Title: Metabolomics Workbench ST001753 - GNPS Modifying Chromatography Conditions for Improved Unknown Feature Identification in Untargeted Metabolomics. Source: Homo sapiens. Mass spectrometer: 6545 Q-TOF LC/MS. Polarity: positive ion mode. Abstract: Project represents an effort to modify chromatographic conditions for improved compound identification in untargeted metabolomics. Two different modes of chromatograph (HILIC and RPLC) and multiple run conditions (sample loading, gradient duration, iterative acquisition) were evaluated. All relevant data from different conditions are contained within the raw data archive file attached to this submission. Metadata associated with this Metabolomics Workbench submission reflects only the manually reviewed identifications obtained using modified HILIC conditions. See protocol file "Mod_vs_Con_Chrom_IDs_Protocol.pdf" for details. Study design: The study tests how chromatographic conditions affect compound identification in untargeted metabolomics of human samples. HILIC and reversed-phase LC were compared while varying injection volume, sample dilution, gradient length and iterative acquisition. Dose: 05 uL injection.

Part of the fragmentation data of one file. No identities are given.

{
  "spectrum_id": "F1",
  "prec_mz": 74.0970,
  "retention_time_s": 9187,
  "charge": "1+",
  "mz_values": [44.0500, 45.0580, 46.0655, 74.0965],
  "intensity_values": [31, 3, 100, 18]
}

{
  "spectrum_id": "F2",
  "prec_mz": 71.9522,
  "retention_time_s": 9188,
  "mz_values": [42.0343, 43.0418, 43.0551, 44.0510, 55.9573, 56.0116, 56.0494, 70.0663, 71.9522],
  "intensity_values": [15, 2, 1, 9, 6, 5, 7, 9, 100]
}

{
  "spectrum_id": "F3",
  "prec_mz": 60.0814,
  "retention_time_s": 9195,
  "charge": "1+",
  "mz_values": [43.0178, 44.0500, 45.0577, 60.0808],
  "intensity_values": [6, 100, 18, 9]
}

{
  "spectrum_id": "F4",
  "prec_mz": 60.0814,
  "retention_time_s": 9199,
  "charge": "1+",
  "mz_values": [42.0338, 43.0180, 44.0500, 45.0579, 60.0813],
  "intensity_values": [2, 2, 100, 24, 24]
}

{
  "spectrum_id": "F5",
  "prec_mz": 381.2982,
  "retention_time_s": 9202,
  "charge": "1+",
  "mz_values": [58.9592, 83.0845, 95.0848, 96.0141, 105.0119, 117.9597, 135.9804, 158.9068, 165.1619, 211.9249, 228.2137, 230.8844, 239.9615, 256.9950, 265.0996, 278.9526, 285.0397, 291.8362, 294.1155, 305.7930, 306.0860, 306.1054, 308.2556, 318.9496, 333.0337, 363.1182, 363.2887, 381.2970],
  "intensity_values": [4, 3, 10, 3, 4, 7, 4, 5, 4, 3, 3, 5, 12, 10, 8, 2, 4, 8, 5, 4, 7, 6, 7, 5, 8, 3, 5, 100]
}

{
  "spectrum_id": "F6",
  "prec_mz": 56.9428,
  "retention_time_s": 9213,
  "mz_values": [55.9347, 56.0486, 56.5282, 56.9425, 56.9651, 57.0526],
  "intensity_values": [100, 3, 1, 52, 12, 2]
}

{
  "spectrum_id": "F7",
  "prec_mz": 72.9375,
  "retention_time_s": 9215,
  "mz_values": [41.0367, 42.0355, 43.0178, 43.0549, 45.0340, 45.0529, 55.9346, 55.9638, 72.9370],
  "intensity_values": [2, 6, 1, 3, 12, 5, 57, 2, 100]
}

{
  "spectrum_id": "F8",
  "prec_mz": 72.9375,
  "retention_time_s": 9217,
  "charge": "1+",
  "mz_values": [41.0386, 43.0177, 45.0343, 55.9347, 56.9359, 58.0444, 72.9371],
  "intensity_values": [11, 8, 24, 100, 3, 2, 95]
}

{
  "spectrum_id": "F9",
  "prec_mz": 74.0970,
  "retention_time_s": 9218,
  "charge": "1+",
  "mz_values": [44.0499, 45.0576, 46.0655, 74.0966],
  "intensity_values": [41, 7, 100, 24]
}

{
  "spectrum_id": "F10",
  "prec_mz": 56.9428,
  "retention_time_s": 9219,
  "mz_values": [55.9345, 56.0486, 56.9424, 56.9647],
  "intensity_values": [100, 12, 44, 21]
}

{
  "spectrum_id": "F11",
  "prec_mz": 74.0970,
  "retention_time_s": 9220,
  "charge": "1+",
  "mz_values": [42.0342, 44.0499, 45.0576, 46.0655, 74.0963],
  "intensity_values": [2, 36, 7, 100, 26]
}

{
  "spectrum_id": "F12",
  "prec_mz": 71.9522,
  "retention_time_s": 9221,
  "mz_values": [41.0406, 42.0340, 43.2612, 44.0497, 46.0658, 55.0558, 55.9340, 55.9550, 56.0493, 70.0629, 71.9517],
  "intensity_values": [6, 8, 1, 16, 2, 3, 5, 5, 10, 1, 100]
}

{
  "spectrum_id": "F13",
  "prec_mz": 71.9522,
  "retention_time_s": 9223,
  "mz_values": [42.0346, 43.0552, 44.0131, 44.0501, 55.0559, 55.9341, 55.9570, 56.0489, 57.0571, 70.0646, 71.9517],
  "intensity_values": [1, 2, 3, 11, 2, 8, 8, 2, 3, 7, 100]
}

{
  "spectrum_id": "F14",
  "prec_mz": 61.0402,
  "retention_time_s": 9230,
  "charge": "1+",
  "mz_values": [44.0133, 44.0468, 45.0551, 46.0603],
  "intensity_values": [100, 5, 9, 15]
}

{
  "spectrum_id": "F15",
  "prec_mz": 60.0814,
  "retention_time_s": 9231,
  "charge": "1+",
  "mz_values": [42.0342, 43.0181, 44.0497, 45.0576, 60.0813],
  "intensity_values": [3, 7, 100, 33, 25]
}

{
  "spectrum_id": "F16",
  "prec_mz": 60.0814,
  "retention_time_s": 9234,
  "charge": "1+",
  "mz_values": [43.0187, 44.0500, 45.0579, 60.0803],
  "intensity_values": [3, 100, 22, 10]
}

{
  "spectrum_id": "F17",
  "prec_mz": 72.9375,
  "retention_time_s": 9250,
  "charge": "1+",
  "mz_values": [41.0386, 42.0105, 42.0332, 43.0171, 45.0341, 55.9346, 72.9374],
  "intensity_values": [7, 3, 5, 3, 36, 75, 100]
}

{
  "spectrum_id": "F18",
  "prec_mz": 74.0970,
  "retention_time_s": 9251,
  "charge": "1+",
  "mz_values": [44.0501, 45.0575, 46.0654, 74.0963],
  "intensity_values": [26, 4, 100, 22]
}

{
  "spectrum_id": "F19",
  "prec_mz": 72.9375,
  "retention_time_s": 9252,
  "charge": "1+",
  "mz_values": [41.0390, 44.0129, 44.0509, 45.0341, 55.9345, 56.0513, 72.9372],
  "intensity_values": [4, 3, 6, 52, 92, 2, 100]
}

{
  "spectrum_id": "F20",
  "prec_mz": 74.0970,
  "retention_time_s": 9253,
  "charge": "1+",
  "mz_values": [44.0502, 45.0577, 46.0655, 74.0969],
  "intensity_values": [31, 6, 100, 21]
}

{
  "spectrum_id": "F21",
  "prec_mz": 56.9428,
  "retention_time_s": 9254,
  "mz_values": [55.9345, 55.9561, 56.0502, 56.3011, 56.9421, 56.9653],
  "intensity_values": [100, 5, 9, 1, 16, 12]
}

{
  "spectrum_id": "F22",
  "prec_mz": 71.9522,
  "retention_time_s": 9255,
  "mz_values": [42.0344, 44.0499, 55.0407, 55.0536, 55.6214, 55.9342, 55.9573, 56.0495, 56.9633, 57.0563, 71.9522],
  "intensity_values": [4, 13, 7, 3, 1, 5, 5, 4, 5, 2, 100]
}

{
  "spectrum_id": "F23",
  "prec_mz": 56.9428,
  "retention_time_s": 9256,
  "mz_values": [41.0382, 56.9421],
  "intensity_values": [8, 100]
}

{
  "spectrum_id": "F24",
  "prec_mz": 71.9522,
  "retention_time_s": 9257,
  "mz_values": [40.2048, 40.4915, 42.0343, 44.0491, 55.9347, 55.9575, 56.0485, 57.0549, 71.9520],
  "intensity_values": [2, 2, 23, 14, 6, 15, 5, 1, 100]
}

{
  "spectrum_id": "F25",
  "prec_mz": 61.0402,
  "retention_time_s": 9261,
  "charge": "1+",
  "mz_values": [44.0134, 44.0496, 45.0576, 61.0388],
  "intensity_values": [100, 17, 19, 7]
}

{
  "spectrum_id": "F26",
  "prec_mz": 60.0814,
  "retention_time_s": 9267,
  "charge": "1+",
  "mz_values": [43.0183, 44.0500, 45.0578, 60.0811],
  "intensity_values": [17, 100, 26, 20]
}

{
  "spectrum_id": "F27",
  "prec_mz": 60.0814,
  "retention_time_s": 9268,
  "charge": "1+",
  "mz_values": [42.0339, 43.0182, 44.0500, 45.0575, 60.0811],
  "intensity_values": [2, 4, 100, 19, 22]
}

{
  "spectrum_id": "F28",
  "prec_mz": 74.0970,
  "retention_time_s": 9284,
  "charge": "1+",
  "mz_values": [44.0501, 45.0578, 46.0655, 74.0967],
  "intensity_values": [32, 4, 100, 19]
}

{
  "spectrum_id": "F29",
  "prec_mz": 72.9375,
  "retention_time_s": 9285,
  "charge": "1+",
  "mz_values": [41.0404, 43.0189, 45.0336, 53.0383, 55.9348, 72.9372],
  "intensity_values": [4, 4, 22, 4, 89, 100]
}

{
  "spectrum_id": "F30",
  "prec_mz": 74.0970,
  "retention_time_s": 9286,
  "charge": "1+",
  "mz_values": [44.0501, 46.0657, 74.0964],
  "intensity_values": [32, 100, 19]
}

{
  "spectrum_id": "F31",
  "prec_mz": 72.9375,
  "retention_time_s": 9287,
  "mz_values": [41.0385, 43.0180, 45.0342, 55.0185, 55.9346, 72.9368],
  "intensity_values": [4, 3, 21, 4, 88, 100]
}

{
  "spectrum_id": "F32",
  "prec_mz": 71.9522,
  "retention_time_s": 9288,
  "mz_values": [42.0335, 43.0190, 44.0499, 45.0335, 55.9574, 56.0485, 57.0583, 71.9517],
  "intensity_values": [5, 1, 9, 1, 18, 2, 4, 100]
}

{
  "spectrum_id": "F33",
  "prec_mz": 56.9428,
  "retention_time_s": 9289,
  "mz_values": [55.9346, 55.9626, 56.0492, 56.9424, 56.9650, 57.0547],
  "intensity_values": [100, 1, 2, 29, 26, 1]
}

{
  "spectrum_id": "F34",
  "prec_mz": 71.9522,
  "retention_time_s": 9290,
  "mz_values": [40.0285, 41.0389, 43.0558, 43.4522, 44.0497, 55.9348, 55.9570, 56.0496, 70.0651, 71.9519],
  "intensity_values": [1, 1, 1, 1, 3, 5, 11, 2, 3, 100]
}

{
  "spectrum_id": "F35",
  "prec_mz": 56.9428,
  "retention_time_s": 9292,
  "mz_values": [40.0263, 41.0374, 56.9425],
  "intensity_values": [3, 2, 100]
}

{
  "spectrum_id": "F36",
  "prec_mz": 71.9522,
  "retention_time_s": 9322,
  "mz_values": [42.0338, 44.0490, 53.9388, 55.9349, 55.9575, 56.9653, 57.0555, 71.9520],
  "intensity_values": [6, 1, 2, 42, 13, 2, 3, 100]
}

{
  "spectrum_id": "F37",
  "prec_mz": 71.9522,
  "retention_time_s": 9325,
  "mz_values": [42.0356, 44.0498, 55.9350, 55.9562, 56.0490, 57.0579, 71.9520],
  "intensity_values": [3, 3, 48, 8, 1, 5, 100]
}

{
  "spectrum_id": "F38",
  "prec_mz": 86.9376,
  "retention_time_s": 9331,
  "mz_values": [42.9665, 45.0343, 53.9394, 55.9351, 56.9425, 57.9335, 69.9343, 70.9421],
  "intensity_values": [4, 2, 17, 10, 22, 3, 100, 66]
}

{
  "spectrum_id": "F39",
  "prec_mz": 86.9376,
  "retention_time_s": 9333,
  "mz_values": [40.9701, 42.9657, 44.0132, 44.9901, 53.9395, 55.9348, 56.9429, 58.9405, 58.9598, 69.9343, 70.9422, 86.9366],
  "intensity_values": [4, 3, 3, 2, 22, 21, 14, 5, 3, 100, 76, 4]
}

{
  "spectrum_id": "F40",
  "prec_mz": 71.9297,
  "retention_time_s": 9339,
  "mz_values": [42.0340, 45.0142, 55.9347, 55.9581, 56.0502, 71.9295],
  "intensity_values": [6, 2, 68, 16, 5, 100]
}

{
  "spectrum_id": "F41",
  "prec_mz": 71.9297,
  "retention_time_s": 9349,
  "mz_values": [43.9523, 44.0504, 53.9387, 55.9347, 55.9570, 56.9661, 57.0568, 71.9294],
  "intensity_values": [3, 7, 4, 78, 7, 3, 6, 100]
}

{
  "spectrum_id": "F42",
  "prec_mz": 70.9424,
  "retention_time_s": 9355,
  "mz_values": [40.9692, 42.0337, 53.0391, 53.9396, 55.9344, 70.9424],
  "intensity_values": [2, 2, 3, 80, 10, 100]
}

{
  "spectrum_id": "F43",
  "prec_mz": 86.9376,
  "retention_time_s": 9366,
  "mz_values": [42.9665, 44.9905, 53.9395, 55.9349, 56.9428, 57.9336, 58.9413, 58.9519, 69.9342, 70.9420, 83.9403, 86.9373],
  "intensity_values": [7, 3, 39, 12, 15, 3, 6, 2, 100, 86, 2, 5]
}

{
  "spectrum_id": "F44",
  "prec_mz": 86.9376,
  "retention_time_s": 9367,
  "mz_values": [42.9659, 43.0547, 53.9394, 55.9348, 56.9425, 57.9324, 69.9342, 70.9420, 86.9374],
  "intensity_values": [3, 3, 18, 18, 23, 4, 100, 65, 9]
}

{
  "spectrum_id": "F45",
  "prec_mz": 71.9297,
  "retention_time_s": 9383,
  "mz_values": [42.0341, 55.9345, 55.9556, 57.0580, 71.9295],
  "intensity_values": [4, 58, 4, 3, 100]
}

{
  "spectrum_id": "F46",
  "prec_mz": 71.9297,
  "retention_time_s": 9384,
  "mz_values": [42.0340, 43.9535, 53.0388, 55.0552, 55.9351, 55.9580, 56.0498, 56.9348, 57.0571, 71.9292],
  "intensity_values": [7, 5, 2, 3, 71, 10, 5, 2, 5, 100]
}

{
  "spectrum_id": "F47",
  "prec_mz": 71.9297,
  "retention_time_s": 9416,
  "mz_values": [55.9350, 55.9585, 57.0560, 71.9298],
  "intensity_values": [87, 6, 2, 100]
}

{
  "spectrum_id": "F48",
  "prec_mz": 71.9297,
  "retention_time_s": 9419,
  "mz_values": [55.9348, 71.9297],
  "intensity_values": [98, 100]
}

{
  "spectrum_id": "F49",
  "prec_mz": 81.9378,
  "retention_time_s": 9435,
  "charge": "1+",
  "mz_values": [53.9392, 55.9364, 79.9424],
  "intensity_values": [14, 5, 100]
}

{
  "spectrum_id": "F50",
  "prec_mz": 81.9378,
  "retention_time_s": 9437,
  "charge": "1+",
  "mz_values": [53.9378, 55.9344, 79.9402, 81.9359],
  "intensity_values": [18, 71, 100, 39]
}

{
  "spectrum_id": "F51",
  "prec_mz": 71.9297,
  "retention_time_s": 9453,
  "mz_values": [42.0352, 44.0503, 54.8620, 55.0543, 55.9346, 55.9555, 57.0566, 70.0636, 71.9291],
  "intensity_values": [6, 6, 1, 5, 68, 6, 9, 3, 100]
}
